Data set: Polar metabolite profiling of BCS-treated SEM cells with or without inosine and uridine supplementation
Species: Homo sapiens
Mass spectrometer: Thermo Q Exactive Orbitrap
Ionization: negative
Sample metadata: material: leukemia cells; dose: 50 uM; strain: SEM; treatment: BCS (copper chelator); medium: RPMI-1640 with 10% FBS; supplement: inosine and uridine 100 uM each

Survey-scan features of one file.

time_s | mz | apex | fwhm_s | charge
562 | 83.014 | 3.3e6 | 10 | -
562 | 402.061 | 2.5e6 | 20 | 1
562 | 89.024 | 2.0e6 | 12 | -
563 | 105.020 | 2.7e6 | 6 | -
564 | 277.943 | 1.1e7 | 18 | -
564 | 75.009 | 1.0e7 | 6 | -
564 | 101.025 | 6.7e6 | 6 | -
566 | 83.014 | 2.8e6 | 10 | -
566 | 127.005 | 2.6e6 | 10 | -
567 | 94.981 | 3.7e6 | 21 | -
569 | 207.015 | 2.3e7 | 16 | 1
569 | 425.038 | 1.7e7 | 20 | -
569 | 105.020 | 4.5e6 | 9 | -
570 | 163.026 | 2.3e7 | 15 | 1
570 | 75.009 | 1.4e7 | 7 | 1
570 | 406.031 | 3.9e6 | 20 | -
571 | 407.027 | 1.5e7 | 20 | 1
571 | 424.041 | 4.1e6 | 20 | -
571 | 127.005 | 2.5e6 | 9 | -
572 | 426.042 | 2.2e6 | 21 | -
579 | 127.005 | 2.2e6 | 24 | -
584 | 105.020 | 8.4e6 | 8 | -
585 | 395.027 | 5.7e6 | 14 | 1
585 | 377.017 | 4.8e6 | 14 | 1
586 | 115.005 | 4.5e6 | 13 | 1
586 | 351.038 | 3.6e6 | 12 | 1
586 | 333.027 | 3.3e6 | 12 | 1
586 | 319.012 | 2.8e6 | 10 | 1
588 | 133.016 | 3.8e7 | 14 | 1
588 | 349.022 | 4.2e6 | 17 | 1
588 | 177.005 | 2.1e6 | 15 | -
589 | 361.022 | 1.8e6 | 15 | 1
590 | 179.057 | 1.5e7 | 16 | 1
590 | 96.970 | 2.0e6 | 37 | -
596 | 393.012 | 8.0e6 | 19 | 1
596 | 94.981 | 3.7e6 | 29 | -
596 | 170.995 | 2.4e6 | 12 | 1
596 | 392.016 | 2.1e6 | 17 | -
600 | 136.035 | 8.6e6 | 7 | -
600 | 87.009 | 1.9e6 | 14 | -
605 | 437.019 | 4.0e6 | 19 | 1
605 | 135.026 | 2.8e6 | 8 | -
606 | 135.026 | 3.1e6 | 19 | -
606 | 117.021 | 2.6e6 | 15 | -
606 | 127.005 | 1.8e6 | 101 | -
607 | 207.015 | 1.1e8 | 19 | 1
607 | 89.024 | 1.9e6 | 40 | -
607 | 438.982 | 1.7e6 | 15 | -
609 | 135.031 | 4.6e8 | 21 | 1
609 | 423.022 | 2.3e8 | 30 | 1
609 | 422.026 | 5.6e7 | 31 | -
609 | 565.048 | 6.3e6 | 15 | 1
609 | 456.993 | 3.3e6 | 23 | 1
610 | 415.037 | 4.4e6 | 17 | 1
610 | 75.009 | 3.8e6 | 13 | -
611 | 135.035 | 2.2e6 | 23 | -
617 | 505.988 | 1.6e7 | 20 | 1
617 | 379.033 | 1.0e7 | 30 | 1
617 | 527.957 | 4.4e6 | 21 | 1
617 | 263.475 | 3.6e6 | 19 | 2
617 | 378.036 | 2.6e6 | 28 | -
617 | 735.981 | 2.1e6 | 19 | 1
618 | 380.064 | 2.2e6 | 20 | 1
623 | 363.038 | 7.3e6 | 26 | 1
623 | 362.041 | 2.1e6 | 24 | -
624 | 75.009 | 2.5e6 | 14 | -
627 | 129.021 | 3.2e6 | 15 | -
630 | 94.981 | 3.9e6 | 13 | -
631 | 136.035 | 7.6e6 | 15 | -
640 | 119.000 | 6.9e6 | 15 | 1
640 | 335.006 | 6.6e6 | 14 | 1
641 | 136.034 | 4.9e6 | 16 | -
648 | 94.981 | 4.0e6 | 31 | -
649 | 335.043 | 5.3e6 | 19 | 1
653 | 425.038 | 1.1e7 | 13 | 1
653 | 424.042 | 2.9e6 | 13 | -
656 | 88.988 | 1.9e7 | 7 | -
656 | 165.042 | 1.5e7 | 19 | 1
656 | 267.036 | 2.9e6 | 16 | -
656 | 147.031 | 2.1e6 | 95 | -
656 | 427.054 | 1.9e6 | 13 | 1
658 | 209.031 | 8.6e6 | 18 | 1
660 | 129.021 | 2.5e6 | 13 | -
661 | 304.996 | 7.6e6 | 13 | 1
661 | 303.999 | 1.9e6 | 13 | -
662 | 307.011 | 6.6e6 | 14 | 1
664 | 88.988 | 5.5e7 | 13 | 1
664 | 220.940 | 8.3e6 | 14 | -
664 | 298.917 | 3.3e6 | 12 | -
665 | 175.026 | 2.2e7 | 108 | -
665 | 148.956 | 2.2e6 | 14 | -
671 | 129.021 | 2.4e6 | 8 | -
674 | 205.000 | 3.6e6 | 17 | 1
675 | 409.043 | 5.2e6 | 28 | 1
680 | 96.960 | 2.9e6 | 37 | -
685 | 94.981 | 3.8e6 | 34 | -
686 | 482.961 | 6.7e6 | 18 | 1
686 | 391.033 | 3.2e6 | 31 | -
687 | 191.021 | 1.1e7 | 21 | 1
687 | 154.016 | 3.8e6 | 21 | 1
